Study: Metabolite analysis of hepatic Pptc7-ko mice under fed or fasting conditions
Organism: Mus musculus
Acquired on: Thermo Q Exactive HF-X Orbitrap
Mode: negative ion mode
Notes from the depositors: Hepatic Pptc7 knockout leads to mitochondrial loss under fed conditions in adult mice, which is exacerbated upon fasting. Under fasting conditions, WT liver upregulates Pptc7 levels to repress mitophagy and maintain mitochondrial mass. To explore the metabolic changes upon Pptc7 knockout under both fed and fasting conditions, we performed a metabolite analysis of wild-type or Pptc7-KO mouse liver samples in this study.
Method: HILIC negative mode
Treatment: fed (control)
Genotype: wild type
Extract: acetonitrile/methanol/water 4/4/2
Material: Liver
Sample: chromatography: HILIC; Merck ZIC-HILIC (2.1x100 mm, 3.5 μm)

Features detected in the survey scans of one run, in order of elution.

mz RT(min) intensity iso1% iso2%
218.9581 7.32 3.6e6 - -
317.9768 7.32 3.3e6 9 -
202.0258 7.32 9.5e5 - -
220.9957 7.32 7.7e5 - -
184.0097 7.32 6.7e5 - -
393.9630 7.32 6.6e5 - -
892.6078 7.33 3.7e6 48 18
890.5927 7.33 3.3e6 56 -
888.5769 7.33 8.1e5 58 -
174.9919 7.33 7.9e5 - -
102.0188 7.35 2.1e6 - -
868.6075 7.36 5.2e6 56 22
234.9757 7.36 5.0e6 - -
790.5402 7.36 4.2e6 44 22
145.0499 7.36 2.3e6 7 -
236.9711 7.36 1.9e6 - -
847.5614 7.36 9.8e5 53 20
794.5724 7.36 7.0e5 52 -
190.0353 7.37 1.9e6 8 -
452.2786 7.37 1.6e6 25 -
946.5802 7.37 1.5e6 56 25
862.5614 7.37 1.2e6 53 -
374.2451 7.37 1.0e6 - -
867.5501 7.37 8.6e5 55 -
838.5616 7.38 3.3e6 51 -
766.5403 7.38 3.0e6 51 -
922.5805 7.38 1.2e6 47 -
823.5629 7.38 7.6e5 44 -
209.9687 7.40 2.9e6 - -
768.5542 7.41 1.1e6 42 -
770.5715 7.41 1.1e6 45 14
814.5617 7.42 2.9e6 49 -
129.0185 7.42 2.2e6 - -
229.0441 7.42 1.6e6 - -
79.9564 7.42 2.6e6 - -
151.0605 7.42 2.5e6 7 -
106.9799 7.42 1.2e6 - -
387.2029 7.42 9.2e5 24 -
125.9900 7.42 8.6e5 - -
799.5616 7.42 7.8e5 42 -
215.0228 7.42 6.7e5 - -
742.5405 7.43 3.9e6 50 -
226.0122 7.43 2.4e6 - -
898.5802 7.43 1.1e6 52 -
819.5506 7.43 8.7e5 64 -
120.0375 7.45 1.2e6 - -
790.5620 7.46 2.6e6 47 -
792.5759 7.46 1.2e6 43 14
149.9440 7.46 8.8e5 - -
788.5466 7.46 6.9e5 40 -
91.0292 7.47 1.1e6 - -
228.0093 7.47 8.8e5 - -
103.0391 7.49 1.5e6 - -
158.9384 7.49 1.2e6 - -
85.0034 7.50 2.4e6 - -
140.9077 7.50 1.9e6 - -
148.9058 7.50 1.6e6 - -
834.5302 7.50 1.3e6 58 -
146.8497 7.50 1.1e6 - -
141.1267 7.50 9.3e5 - -
116.0246 7.51 2.6e6 8 -
140.9859 7.51 9.2e5 - -
135.9702 7.52 2.5e6 - -
91.0292 7.52 1.4e6 - -
68.0132 7.53 1.6e6 - -
127.0004 7.53 1.6e6 - -
810.5302 7.54 1.0e6 42 -
806.4991 7.54 8.6e5 48 -
243.0622 7.58 2.6e6 9 -
167.9312 7.61 1.4e6 - -
91.0292 7.61 1.4e6 9 -
248.9733 7.62 2.4e6 - -
218.0061 7.62 2.3e6 - -
148.9694 7.62 1.1e6 - -
283.0287 7.62 1.0e6 - -
374.9925 7.62 8.0e5 - -
761.5828 7.62 7.2e5 39 -
79.9564 7.63 1.9e6 - -
197.9628 7.63 9.7e5 - -
150.0413 7.63 7.0e5 - -
111.9463 7.64 7.3e5 - -
524.2790 7.65 2.0e6 30 -
203.0228 7.65 1.2e6 - -
626.3472 7.65 9.0e5 33 11
116.9336 7.66 3.9e6 - -
500.2788 7.66 1.5e6 32 -
146.9077 7.68 5.8e6 3 -
188.0172 7.68 3.1e6 4 -
73.0285 7.68 1.8e6 - -
141.1233 7.68 1.8e6 - -
147.0791 7.68 9.3e5 - -
261.0294 7.69 1.1e6 - -
229.0693 7.69 7.4e5 - -
124.0066 7.71 2.5e6 - -
99.0079 7.71 1.9e6 - -
102.0188 7.71 1.3e6 - -
155.8735 7.72 3.1e6 - -
148.9058 7.72 2.7e6 - -
215.0534 7.73 1.1e6 - -
476.2786 7.73 6.8e5 - -
181.0501 7.74 4.5e6 8 -
281.2487 7.74 2.7e6 23 -
242.0782 7.74 9.1e5 - -
329.0166 7.74 7.0e5 - -
98.9482 7.74 6.5e5 - -
112.9847 7.76 4.4e6 - -
263.0409 7.76 3.9e6 - -
148.9059 7.77 2.4e6 - -
279.2331 7.77 2.0e6 - -
89.0666 7.77 1.6e6 - -
88.9794 7.78 4.0e6 - -
524.2789 7.78 1.9e6 35 -
500.2788 7.80 1.7e6 - -
253.2174 7.80 1.3e6 - -
89.4546 7.80 8.6e5 - -
243.9680 7.81 5.3e6 9 -
298.9898 7.81 5.2e6 - -
148.9904 7.81 5.1e6 - -
313.0519 7.81 3.3e6 - -
185.0118 7.81 3.0e6 - -
212.8345 7.81 2.8e6 - -
220.7988 7.81 2.5e6 - -
261.0468 7.81 2.0e6 - -
88.5956 7.81 1.9e6 - -
157.8714 7.81 1.8e6 - -
221.2225 7.81 1.7e6 - -
280.0675 7.81 1.5e6 - -
82.0288 7.81 1.4e6 - -
608.3578 7.81 1.4e6 - -
389.0383 7.81 1.1e6 - -
326.0054 7.81 1.1e6 - -
305.9901 7.81 9.9e5 - -
283.0414 7.81 9.5e5 - -
89.4131 7.81 9.5e5 - -
610.3721 7.81 8.7e5 - -
155.9513 7.81 7.6e5 - -
173.9620 7.81 6.4e5 - -
217.0117 7.81 4.2e6 - -
584.3576 7.81 3.1e6 30 -
291.0574 7.81 2.7e6 - -
177.9565 7.81 2.5e6 - -
419.0485 7.81 1.8e6 - -
478.2942 7.81 1.8e6 19 -
88.6368 7.81 1.8e6 - -
216.8302 7.81 1.6e6 - -
88.4086 7.81 1.1e6 - -
146.9822 7.81 1.0e6 - -
425.0659 7.81 9.0e5 - -
89.6450 7.81 8.7e5 - -
632.3571 7.81 7.5e5 - -
72.9921 7.81 7.4e5 - -
89.3099 7.82 8.0e5 - -
89.4134 7.83 9.9e5 - -
205.9628 7.84 1.5e6 - -
89.2289 7.84 1.4e6 - -
612.3889 7.84 1.3e6 - -
88.8188 7.84 1.3e6 - -
179.9547 7.84 1.1e6 - -
99.9248 7.84 8.6e5 - -
476.2786 7.85 1.0e6 - -
227.2015 7.85 7.4e5 - -
582.3786 7.87 4.9e6 29 -
508.3410 7.87 1.8e6 20 -
231.0360 7.87 1.6e6 - -
171.0146 7.87 1.2e6 - -
329.0167 7.87 8.3e5 - -
281.0516 7.87 4.0e6 - -
761.5827 7.87 2.1e6 40 -
580.3629 7.87 1.9e6 30 -
205.8669 7.87 1.0e6 - -
506.3260 7.87 7.0e5 - -
214.8324 7.88 3.1e6 - -
619.2897 7.88 2.4e6 29 13
262.9897 7.88 2.0e6 - -
203.8686 7.88 1.3e6 - -
147.9458 7.88 9.8e5 - -
272.0810 7.88 6.7e5 - -
578.3471 7.89 4.4e6 37 -
504.3103 7.89 1.5e6 - -
114.0300 7.90 2.7e6 - -
89.0789 7.90 2.6e6 - -
129.0185 7.90 2.0e6 - -
220.0321 7.90 1.8e6 - -
127.0004 7.90 1.0e6 - -
143.9906 7.91 2.3e6 - -
148.9059 7.91 2.0e6 - -
97.0034 7.91 1.8e6 - -
239.0397 7.91 1.1e6 - -
199.1701 7.91 1.0e6 16 -
197.9628 7.91 8.5e5 - -
487.2376 7.91 8.2e5 25 -
218.9581 7.91 6.9e5 - -
317.9770 7.91 6.5e5 - -
223.0199 7.92 4.1e6 6 -
305.0233 7.92 9.8e5 - -
636.3502 7.92 7.1e5 29 -
124.0008 7.93 1.1e6 - -
203.0228 7.93 1.1e6 - -
265.1575 7.94 7.6e5 - -
127.8965 7.95 3.2e6 - -
